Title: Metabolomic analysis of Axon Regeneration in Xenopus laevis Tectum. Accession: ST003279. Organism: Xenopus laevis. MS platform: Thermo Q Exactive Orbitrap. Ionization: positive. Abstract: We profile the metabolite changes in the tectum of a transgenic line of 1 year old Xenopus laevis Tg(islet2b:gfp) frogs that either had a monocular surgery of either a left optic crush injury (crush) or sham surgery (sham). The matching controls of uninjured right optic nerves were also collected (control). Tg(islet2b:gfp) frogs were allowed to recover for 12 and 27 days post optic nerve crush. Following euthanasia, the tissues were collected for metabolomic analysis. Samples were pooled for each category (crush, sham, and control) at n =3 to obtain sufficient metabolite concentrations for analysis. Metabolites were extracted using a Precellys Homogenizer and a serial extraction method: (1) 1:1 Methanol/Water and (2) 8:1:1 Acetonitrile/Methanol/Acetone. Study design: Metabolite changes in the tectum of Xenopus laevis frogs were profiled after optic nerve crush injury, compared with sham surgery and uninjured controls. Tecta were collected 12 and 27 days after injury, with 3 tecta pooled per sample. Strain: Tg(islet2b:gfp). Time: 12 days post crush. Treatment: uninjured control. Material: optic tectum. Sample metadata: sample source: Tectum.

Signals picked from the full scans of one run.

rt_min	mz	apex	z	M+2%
2.91	277.077	3.0e5	-	-
2.91	356.315	2.9e5	-	-
2.91	173.107	2.9e5	-	-
2.91	150.127	2.8e5	-	-
2.91	340.357	2.8e5	-	-
2.91	796.539	2.7e5	-	-
2.91	202.180	2.6e5	-	-
2.91	206.102	2.6e5	-	-
2.91	160.133	2.6e5	-	-
2.91	742.447	2.5e5	-	-
2.91	726.542	2.5e5	-	-
2.91	276.268	2.5e5	-	-
2.91	613.338	2.5e5	-	-
2.91	493.312	2.5e5	-	-
2.91	220.205	2.4e5	-	-
2.91	656.392	2.4e5	-	-
2.91	449.286	2.4e5	-	-
2.91	129.138	2.4e5	-	-
2.91	122.096	2.3e5	-	-
2.91	708.509	2.3e5	-	-
2.91	518.315	2.3e5	-	-
2.91	745.417	2.3e5	-	-
2.91	336.273	2.3e5	-	-
2.91	420.331	2.3e5	-	-
2.91	729.416	2.3e5	-	-
2.91	146.980	2.2e5	-	-
2.91	81.988	2.2e5	-	-
2.91	359.221	2.2e5	-	-
2.91	372.258	2.2e5	-	-
2.91	399.249	2.1e5	-	-
2.91	336.310	2.1e5	-	-
2.91	434.265	2.0e5	-	-
2.91	245.164	2.0e5	-	-
2.98	180.058	2.5e5	-	-
2.98	352.181	2.0e5	-	-
2.98	388.240	1.5e5	-	-
2.98	338.242	1.2e5	-	-
2.98	284.206	1.2e5	-	-
2.98	390.335	1.1e5	-	-
2.98	368.351	1.0e5	-	-
2.98	566.343	1.0e5	-	-
2.98	388.392	9.7e4	-	-
2.98	345.230	9.7e4	-	-
3.08	82.048	2.0e5	-	-
3.14	337.239	1.2e6	-	-
3.14	316.211	1.0e6	-	-
3.14	125.107	8.6e5	-	-
3.14	324.150	6.8e5	-	-
3.14	765.523	5.3e5	-	-
3.14	467.300	5.3e5	2	-
3.14	156.138	5.1e5	-	-
3.14	286.309	5.1e5	-	-
3.14	228.231	5.1e5	-	-
3.14	258.278	5.0e5	-	-
3.14	872.539	5.0e5	1	-
3.14	166.072	4.1e5	-	-
3.14	133.076	4.0e5	-	-
3.14	180.058	3.7e5	-	-
3.14	784.487	3.5e5	1	-
3.14	352.181	3.1e5	-	-
3.14	208.117	2.8e5	-	-
3.14	751.544	2.8e5	1	-
3.14	124.087	2.8e5	-	-
3.14	288.289	2.7e5	-	-
3.14	738.504	2.7e5	1	-
3.14	489.814	2.7e5	-	-
3.14	334.336	2.6e5	-	-
3.14	298.346	2.6e5	-	-
3.14	236.150	2.4e5	-	-
3.14	740.520	2.4e5	-	-
3.14	460.267	2.4e5	-	-
3.14	250.104	2.4e5	-	-
3.14	347.313	2.4e5	-	-
3.14	256.262	2.2e5	-	-
3.14	312.361	2.1e5	-	-
3.14	240.180	2.0e5	-	-
3.14	452.266	1.9e5	-	-
3.14	334.286	1.9e5	-	-
3.14	488.356	1.8e5	-	-
3.14	813.523	1.8e5	-	-
3.14	340.393	1.7e5	-	-
3.14	196.205	1.7e5	-	-
3.14	285.327	1.6e5	-	-
3.14	338.260	1.6e5	-	-
3.14	769.554	1.5e5	-	-
3.14	829.516	1.4e5	-	-
3.14	762.504	1.4e5	-	-
3.14	353.184	1.3e5	-	-
3.14	360.237	1.3e5	-	-
3.14	277.077	1.2e5	-	-
3.14	328.232	1.2e5	-	-
3.14	389.256	1.2e5	-	-
3.14	314.340	1.1e5	-	-
3.14	123.055	1.1e5	-	-
3.14	115.069	1.1e5	-	-
3.14	702.541	1.1e5	-	-
3.14	91.054	1.1e5	-	-
3.14	566.343	1.1e5	-	-
3.14	245.164	1.0e5	-	-
3.14	217.104	1.0e5	-	-
3.14	345.230	1.0e5	-	-
3.14	533.386	1.0e5	-	-
3.14	789.423	1.0e5	-	-
3.14	336.309	9.8e4	-	-
3.14	351.200	9.4e4	-	-
3.15	205.079	1.0e6	1	-
3.15	100.087	8.7e5	-	-
3.15	774.540	4.5e5	1	-
3.15	838.535	3.1e5	1	-
3.15	198.097	3.1e5	-	-
3.15	268.211	2.8e5	-	-
3.15	748.525	2.7e5	-	-
3.15	115.123	2.4e5	-	-
3.15	122.081	2.4e5	-	-
3.15	462.348	2.1e5	-	-
3.15	791.538	1.8e5	-	-
3.15	432.236	1.4e5	-	-
3.15	220.090	1.3e5	-	-
3.15	270.278	1.2e5	-	-
3.15	298.185	1.1e5	-	-
3.15	213.138	1.0e5	-	-
3.15	400.304	9.7e4	-	-
3.15	350.325	9.5e4	-	-
3.15	251.204	9.5e4	-	-
3.15	708.509	9.3e4	-	-
3.17	84.284	1.6e5	-	-
3.20	86.097	1.1e6	-	-
3.20	318.291	1.1e6	1	31
3.20	764.520	9.8e5	-	-
3.20	836.519	8.2e5	1	-
3.20	346.309	8.1e5	-	-
3.20	299.305	7.8e5	1	-
3.20	852.550	7.7e5	1	-
3.20	916.565	6.9e5	1	15
3.20	960.591	6.5e5	1	-
3.20	489.312	6.4e5	1	-
3.20	300.201	6.0e5	-	-
3.20	228.268	5.9e5	1	-
3.20	344.226	5.8e5	-	-
3.20	388.252	5.6e5	-	-
3.20	520.331	5.4e5	1	-
3.20	432.279	5.4e5	1	-
3.20	313.320	5.2e5	1	-
3.20	233.200	5.1e5	-	-
3.20	348.325	4.9e5	1	-
3.20	272.257	4.9e5	-	-
3.20	476.305	4.8e5	-	-
3.20	314.304	4.5e5	1	-
3.20	750.541	4.3e5	-	-
3.20	766.537	4.2e5	1	-
3.20	790.535	4.0e5	-	-
3.20	768.552	3.6e5	-	-
3.20	182.190	3.6e5	-	-
3.20	564.357	3.5e5	1	-
3.20	251.184	3.5e5	-	-
3.20	282.314	3.4e5	-	-
3.20	368.424	3.3e5	-	-
3.20	308.242	3.2e5	1	-
3.20	318.278	3.0e5	-	-
3.20	532.382	2.9e5	-	-
3.20	696.435	2.8e5	1	-
3.20	576.408	2.7e5	1	-
3.20	776.556	2.6e5	1	-
3.20	620.434	2.6e5	1	-
3.20	812.520	2.5e5	-	-
3.20	608.383	2.5e5	-	-
3.20	700.525	2.3e5	1	-
3.20	444.330	2.3e5	-	-
3.20	728.556	2.3e5	1	-
3.20	740.461	2.2e5	-	-
3.20	242.283	2.1e5	-	-
3.20	599.388	2.0e5	-	-
3.20	652.409	1.9e5	-	-
3.20	263.088	1.9e5	-	-
3.20	664.460	1.9e5	-	-
3.20	312.288	1.9e5	-	-
3.20	270.314	1.8e5	-	-
3.20	376.356	1.8e5	-	-
3.20	325.153	1.7e5	-	-
3.20	86.726	1.6e5	-	-
3.20	353.144	1.6e5	-	-
3.20	749.528	1.5e5	-	-
3.20	610.370	1.5e5	-	-
3.20	193.133	1.5e5	-	-
3.20	342.335	1.5e5	-	-
3.20	316.320	1.4e5	-	-
3.20	138.042	1.4e5	-	-
3.20	366.291	1.4e5	-	-
3.20	287.313	1.4e5	-	-
3.20	378.197	1.4e5	-	-
3.20	564.888	1.4e5	-	-
3.20	92.508	1.4e5	-	-
3.20	810.504	1.3e5	-	-
3.20	708.487	1.3e5	-	-
3.20	423.273	1.2e5	-	-
3.20	654.395	1.2e5	-	-
3.20	393.284	1.1e5	-	-
3.20	239.148	1.1e5	-	-
3.20	788.519	1.0e5	-	-
3.20	110.071	1.0e5	-	-
